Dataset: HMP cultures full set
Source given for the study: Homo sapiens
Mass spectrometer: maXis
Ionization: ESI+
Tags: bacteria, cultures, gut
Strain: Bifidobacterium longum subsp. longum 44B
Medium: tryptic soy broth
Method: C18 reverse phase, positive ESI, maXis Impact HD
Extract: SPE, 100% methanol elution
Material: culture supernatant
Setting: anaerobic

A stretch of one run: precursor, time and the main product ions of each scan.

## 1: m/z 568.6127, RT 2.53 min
m_z = [230.022,226.030,231.024,129.051,213.002,339.068,198.046,86.062,468.061,115.040];
int = [1000,217,132,85,84,73,66,63,55,44];

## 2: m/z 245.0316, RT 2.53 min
m_z = [245.032,154.012,120.033,217.047,172.045,153.004,121.037,98.021,130.997,103.013];
int = [1000,396,330,97,52,47,37,36,32,32];

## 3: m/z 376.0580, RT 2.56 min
m_z = [229.054,120.028,376.058,217.038,245.020,230.056,86.057,218.040,244.023,183.069];
int = [1000,331,312,199,191,103,42,22,22,22];

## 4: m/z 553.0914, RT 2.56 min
m_z = [326.064,229.054,327.067,200.052,228.035,86.058,155.049,325.044,230.057,141.039];
int = [1000,306,173,140,72,48,48,45,43,34];

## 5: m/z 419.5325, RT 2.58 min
m_z = [230.007,337.068,155.010,365.048,217.033,183.064,245.015,212.987,399.018,127.028];
int = [1000,409,329,317,240,157,157,148,141,136];

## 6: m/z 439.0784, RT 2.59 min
m_z = [211.042,439.079,324.071,183.060,326.049,86.054,229.043,116.014,212.045,325.074];
int = [1000,781,598,593,506,388,382,261,112,111];

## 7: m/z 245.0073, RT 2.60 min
m_z = [245.008,120.021,153.997,217.028,98.011,152.990,155.000,172.025,121.024,91.010];
int = [1000,592,416,116,99,76,47,46,29,28];

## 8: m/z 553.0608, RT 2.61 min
m_z = [326.046,360.014,229.041,327.049,263.009,200.040,228.022,325.027,86.053,155.041];
int = [1000,273,262,167,126,120,67,45,37,36];

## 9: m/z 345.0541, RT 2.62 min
m_z = [110.017,251.029,229.044,223.047,116.014,178.048,86.054,252.031,224.051,217.044];
int = [1000,805,628,490,369,354,255,78,69,68];

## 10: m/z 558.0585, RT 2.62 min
m_z = [360.018,263.012,361.020,171.067,199.048,264.015];
int = [1000,235,213,33,33,33];

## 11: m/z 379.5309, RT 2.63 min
m_z = [118.031,245.014,217.033,344.022,226.997,143.051,268.040,171.033,102.007,229.012];
int = [1000,878,819,731,577,574,501,471,440,354];

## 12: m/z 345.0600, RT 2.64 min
m_z = [110.020,251.033,116.017,229.048,223.051,178.050,86.056,165.983,252.037,183.063];
int = [1000,827,517,512,469,329,312,169,144,83];

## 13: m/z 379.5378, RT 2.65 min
m_z = [118.033,143.054,217.036,245.018,344.028,171.036,102.008,227.000,268.045,120.026];
int = [1000,873,862,807,777,601,569,553,495,411];

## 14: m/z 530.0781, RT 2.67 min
m_z = [229.060,155.017,127.034,530.078,230.062,302.025,376.067,120.030,274.042,86.061];
int = [1000,233,221,147,138,108,66,64,34,33];

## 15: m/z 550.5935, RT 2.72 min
m_z = [230.030,136.027,365.087,235.058,155.025,337.103,217.055,245.036,231.031,183.083];
int = [1000,223,203,168,157,136,134,130,129,112];

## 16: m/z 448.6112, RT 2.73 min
m_z = [116.030,171.090,120.039,86.066,342.063,84.015,199.075,227.025,217.059,101.035];
int = [1000,533,503,260,233,229,224,220,216,173];

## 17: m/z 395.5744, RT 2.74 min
m_z = [229.075,136.029,120.039,86.066,217.059,233.046,245.044,302.044,116.030,145.025];
int = [1000,965,778,474,461,393,345,293,268,240];

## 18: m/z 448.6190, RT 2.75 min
m_z = [136.030,229.078,120.041,116.033,155.030,217.061,235.067,137.033,86.068,230.084];
int = [1000,579,537,396,348,324,318,254,253,250];

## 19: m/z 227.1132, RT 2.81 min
m_z = [227.113,86.071,182.100,199.125,114.060,154.115,87.074,171.055,181.040,200.135];
int = [1000,547,152,107,81,78,50,42,31,31];

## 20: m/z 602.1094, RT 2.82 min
m_z = [360.099,217.077,340.045,116.040,245.064,459.087,167.038,120.050,487.074,361.101];
int = [1000,951,703,513,474,467,325,283,280,224];

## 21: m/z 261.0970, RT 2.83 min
m_z = [261.097,120.051,233.108,86.076,188.099,216.089,121.053,114.063,234.116,114.015];
int = [1000,989,260,229,140,111,93,39,36,33];

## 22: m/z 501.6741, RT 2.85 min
m_z = [229.104,136.045,185.124,86.077,383.143,213.112,217.086,245.074,155.047,286.115];
int = [1000,520,498,492,443,350,212,186,184,157];

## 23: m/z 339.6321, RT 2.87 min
m_z = [212.075,116.047,86.078,195.050,325.136,185.069,213.078,168.046,223.040,280.122];
int = [1000,599,207,159,159,146,107,96,68,67];

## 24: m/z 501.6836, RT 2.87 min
m_z = [229.108,383.151,86.079,185.127,136.048,213.117,120.055,116.047,217.088,399.120];
int = [1000,606,514,506,427,393,350,270,229,221];

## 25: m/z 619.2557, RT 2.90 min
m_z = [344.124,213.123,229.116,357.050,185.132,583.224,217.096,86.082,120.060,245.084];
int = [1000,967,786,660,518,518,494,472,458,371];

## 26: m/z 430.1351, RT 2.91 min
m_z = [229.120,174.030,299.059,230.122,202.021,180.073,299.128,120.062,300.061,126.034];
int = [1000,236,210,92,87,57,52,43,41,40];

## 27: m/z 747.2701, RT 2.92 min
m_z = [376.136,233.097,261.088,469.181,632.222,604.231,377.140,633.226,86.085,234.100];
int = [1000,888,395,366,364,291,204,138,137,127];

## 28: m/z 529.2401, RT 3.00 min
m_z = [255.100,227.107,283.094,130.058,229.144,380.143,256.103,228.112,284.096,158.052];
int = [1000,803,558,438,287,148,132,103,87,54];

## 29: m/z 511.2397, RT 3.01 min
m_z = [255.104,283.100,227.111,229.147,130.061,256.109,284.104,380.149,228.114,245.108];
int = [1000,498,442,226,222,203,94,71,50,42];

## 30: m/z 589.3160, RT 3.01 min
m_z = [326.198,236.133,151.046,229.147,264.126,219.106,327.202,163.046,134.019,184.069];
int = [1000,371,259,249,238,226,193,156,81,54];

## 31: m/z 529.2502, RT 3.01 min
m_z = [255.105,227.110,283.099,130.061,229.148,380.150,284.103,228.116,256.109,86.092];
int = [1000,826,527,488,410,122,120,109,102,68];

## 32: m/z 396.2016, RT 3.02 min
m_z = [212.112,229.148,353.188,223.137,154.081,185.102,154.120,195.082,350.198,279.125];
int = [1000,743,460,361,226,211,197,177,171,167];

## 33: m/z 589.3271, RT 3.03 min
m_z = [326.203,236.137,229.153,219.109,264.131,151.048,327.205,163.049,134.021,237.135];
int = [1000,478,320,275,265,248,225,147,132,68];

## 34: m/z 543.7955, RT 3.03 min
m_z = [116.069,229.149,86.095,120.054,233.138,120.080,245.102,217.133,207.110,245.120];
int = [1000,492,307,302,281,159,143,140,138,128];

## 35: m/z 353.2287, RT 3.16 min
m_z = [353.230,351.211,139.088,117.067,188.059,179.060,206.062,192.117,327.189,109.102];
int = [1000,148,55,47,38,37,37,36,33,30];

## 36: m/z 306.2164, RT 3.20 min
m_z = [306.215,278.213,109.073,137.068,165.137,160.090,304.085,144.046,163.116,250.150];
int = [1000,311,230,187,100,91,77,71,71,71];

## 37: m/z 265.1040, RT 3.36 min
m_z = [265.104,128.047,193.031,126.053,167.111,131.048,223.184,120.078,206.078,189.023];
int = [1000,136,131,127,110,106,106,102,102,97];

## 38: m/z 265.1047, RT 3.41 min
m_z = [265.101,202.900,238.120,243.024,90.948,96.042,193.082,98.077,187.841];
int = [1000,89,89,85,82,72,61,58,55];

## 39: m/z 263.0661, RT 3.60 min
m_z = [263.065,136.077,174.992,230.001,110.058,149.070,201.079,261.132,193.095,245.100];
int = [1000,294,252,151,147,147,143,126,113,105];

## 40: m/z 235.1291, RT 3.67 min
m_z = [235.129,162.083,209.009,120.081,168.986,175.031,119.071,169.005,223.050,211.140];
int = [1000,114,114,110,110,110,105,105,96,87];

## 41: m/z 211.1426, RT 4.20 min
m_z = [211.142,86.094,183.148,154.073,98.060,138.123,208.111,107.027,87.101,175.100];
int = [1000,122,60,33,29,26,21,20,19,17];

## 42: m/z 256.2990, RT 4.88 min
m_z = [256.296,196.856,84.077,166.084,224.987,123.014,187.086,111.042,149.132,226.871];
int = [1000,62,51,51,51,45,45,36,36,30];

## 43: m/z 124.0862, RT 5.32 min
m_z = [124.085,84.067,116.975,107.060,94.040];
int = [1000,112,112,103,49];

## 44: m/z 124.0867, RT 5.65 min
m_z = [124.088,79.054,97.989,84.958,83.055];
int = [1000,248,133,124,102];

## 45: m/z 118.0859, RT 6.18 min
m_z = [118.088,104.937,85.005,91.058,76.932,94.940];
int = [1000,224,140,112,80,52];

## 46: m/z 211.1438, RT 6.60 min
m_z = [211.146,138.125,86.095,98.056,154.075,165.147,93.053,155.061,174.092,114.089];
int = [1000,195,169,137,122,87,85,82,70,67];

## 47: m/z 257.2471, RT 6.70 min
m_z = [103.076,89.058,236.110,135.112,156.889,215.879,97.063,104.086,122.105,156.979];
int = [1000,706,647,608,588,588,549,549,510,490];

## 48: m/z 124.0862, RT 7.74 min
m_z = [124.085,83.058];
int = [1000,37];

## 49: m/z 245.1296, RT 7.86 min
m_z = [120.077,124.091,146.102,125.092,215.889,217.135,99.058,123.100,137.071,163.083];
int = [1000,663,533,489,489,478,424,413,402,402];

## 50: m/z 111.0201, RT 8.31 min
m_z = [88.004,97.011,98.001,83.995,78.998,89.002,100.011,93.002,79.991,106.018];
int = [1000,339,196,149,144,138,117,112,97,91];

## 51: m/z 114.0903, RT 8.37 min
m_z = [114.093,113.074,114.064,113.117,114.052];
int = [1000,117,104,100,75];

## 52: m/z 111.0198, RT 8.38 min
m_z = [88.005,78.999,97.009,89.002,106.015,100.012,97.999,111.021,106.054];
int = [1000,704,435,274,113,78,73,73,48];

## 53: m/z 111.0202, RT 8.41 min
m_z = [97.009,88.003,78.997,106.016,98.002,84.995,79.997,100.010];
int = [1000,541,318,187,163,156,120,102];

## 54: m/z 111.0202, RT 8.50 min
m_z = [88.002,97.009,78.999,106.016,100.011,109.017,97.998,107.009,101.011,89.001];
int = [1000,764,709,209,192,192,181,176,154,148];

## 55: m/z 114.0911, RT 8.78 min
m_z = [114.094,90.003,95.067];
int = [1000,163,124];

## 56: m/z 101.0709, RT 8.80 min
m_z = [101.071,98.005];
int = [1000,122];

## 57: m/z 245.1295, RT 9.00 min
m_z = [245.128,121.083,86.096,134.079,107.976,184.108,120.082,132.082,167.144,174.113];
int = [1000,190,153,132,124,124,120,120,107,107];

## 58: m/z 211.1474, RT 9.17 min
m_z = [211.146,86.102,98.061,154.064,114.096,123.067,140.167,95.062,178.101,184.158];
int = [1000,130,103,52,38,31,30,28,26,20];

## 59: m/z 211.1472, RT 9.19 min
m_z = [211.146,86.099,183.152,98.063,169.062,97.074,95.087,85.069,111.048,87.095];
int = [1000,169,163,122,54,52,49,48,48,45];

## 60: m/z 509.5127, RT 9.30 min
m_z = [282.282,254.252,509.513,299.311,271.279,253.268,281.302,255.257,226.223,243.252];
int = [1000,785,634,498,364,284,277,218,169,152];

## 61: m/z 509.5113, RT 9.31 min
m_z = [254.251,282.284,509.513,271.278,299.307,281.300,243.247,310.320,255.256,253.274];
int = [1000,793,626,480,321,208,185,171,167,141];

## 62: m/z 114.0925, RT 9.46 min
m_z = [114.093,92.943,105.042,108.844];
int = [1000,76,61,42];

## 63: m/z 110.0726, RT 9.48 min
m_z = [110.073,78.999,97.012,88.006,89.002];
int = [1000,256,213,134,72];

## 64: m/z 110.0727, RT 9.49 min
m_z = [110.073,97.012,88.005,79.000,98.009,92.052,106.023,87.005,83.997,93.041];
int = [1000,466,321,186,172,121,110,93,90,79];

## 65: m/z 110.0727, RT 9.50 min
m_z = [110.072,97.014,88.005,96.012,83.998,106.014,89.005,92.005,83.062];
int = [1000,365,346,112,82,82,79,79,58];

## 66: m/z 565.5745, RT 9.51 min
m_z = [310.316,282.285,565.577,299.309,281.299,309.330,327.343,311.316,328.346,283.289];
int = [1000,968,562,407,320,254,218,149,136,123];

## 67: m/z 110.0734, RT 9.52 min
m_z = [110.072,88.004,97.009,106.016,78.998,108.144];
int = [1000,227,189,120,91,30];

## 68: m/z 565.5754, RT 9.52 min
m_z = [282.284,310.316,565.575,299.312,327.344,281.302,309.332,283.288,311.319,328.345];
int = [1000,875,561,292,278,271,261,169,132,83];

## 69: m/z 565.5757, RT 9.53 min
m_z = [282.283,310.316,565.577,299.311,327.342,309.332,281.298,311.319,283.289,300.317];
int = [1000,956,810,635,552,327,299,224,162,159];

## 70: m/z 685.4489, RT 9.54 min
m_z = [685.446,496.289,665.479,426.219,273.076,683.486,123.042,253.051,124.086,497.311];
int = [1000,32,27,15,11,11,10,10,9,9];

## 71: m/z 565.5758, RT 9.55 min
m_z = [282.283,310.316,565.576,299.311,327.342,281.300,309.332,311.319,283.288,300.312];
int = [1000,942,838,551,480,259,244,215,168,124];

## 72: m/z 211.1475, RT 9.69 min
m_z = [211.148,98.062,86.100,133.102,209.136,84.091,194.114,166.130,155.083,154.075];
int = [1000,145,101,77,75,72,72,67,65,63];

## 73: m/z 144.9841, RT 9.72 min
m_z = [121.968,131.964,144.985,123.966,133.963,100.078,118.081,114.074,85.040,85.061];
int = [1000,682,508,160,49,31,31,25,24,22];

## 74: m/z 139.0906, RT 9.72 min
m_z = [139.090,123.073,108.072,122.072,97.077,98.063,121.077,107.048];
int = [1000,640,587,400,387,347,293,187];

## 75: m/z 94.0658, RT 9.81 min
m_z = [94.066,93.801,94.280];
int = [1000,100,46];

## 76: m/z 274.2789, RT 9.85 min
m_z = [274.277,107.970,234.190,149.094,173.081,211.137,205.102,212.095,232.154,201.093];
int = [1000,172,121,117,113,109,78,78,78,74];

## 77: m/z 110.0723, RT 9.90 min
m_z = [110.072,97.012,79.000,88.006,83.991,95.025];
int = [1000,316,142,138,102,65];

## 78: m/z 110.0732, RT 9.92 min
m_z = [110.072,84.001,78.996,93.005];
int = [1000,100,68,66];

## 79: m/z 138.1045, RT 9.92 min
m_z = [138.105,121.052,122.073,110.075,136.097];
int = [1000,76,64,59,48];

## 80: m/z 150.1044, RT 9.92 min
m_z = [150.101,133.080,123.094,134.095,91.060,108.083,124.090,79.053,110.076,80.946];
int = [1000,195,168,150,133,128,111,106,84,80];

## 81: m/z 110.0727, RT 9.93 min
m_z = [110.074,79.001,88.005,92.049];
int = [1000,60,52,46];

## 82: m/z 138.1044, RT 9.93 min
m_z = [138.104,78.036,122.072,122.091,120.055,136.080,97.054,96.081,109.075,121.076];
int = [1000,84,68,68,63,61,59,51,49,47];

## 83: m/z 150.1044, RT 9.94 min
m_z = [150.104,133.076,124.089,83.060,111.053,134.076,110.072,134.098,107.024,108.079];
int = [1000,162,143,137,105,105,89,83,80,76];

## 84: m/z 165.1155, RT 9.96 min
m_z = [165.115,125.084,124.090,83.063,148.093,147.096,123.093,84.060,139.125,107.085];
int = [1000,282,236,199,170,90,79,60,54,50];

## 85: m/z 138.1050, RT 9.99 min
m_z = [138.106,97.078,98.067,96.085,122.077,123.055,121.077,94.034,120.084,136.086];
int = [1000,70,24,23,21,20,19,19,19,15];

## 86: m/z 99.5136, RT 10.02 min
m_z = [88.005,97.011,79.000,98.008,89.003,87.005,78.001,96.010,84.002,74.937];
int = [1000,661,399,343,272,254,154,91,61,51];

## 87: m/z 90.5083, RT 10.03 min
m_z = [88.006,87.005,79.000,78.000,89.004,83.998,82.997,79.998];
int = [1000,684,349,255,108,79,46,39];
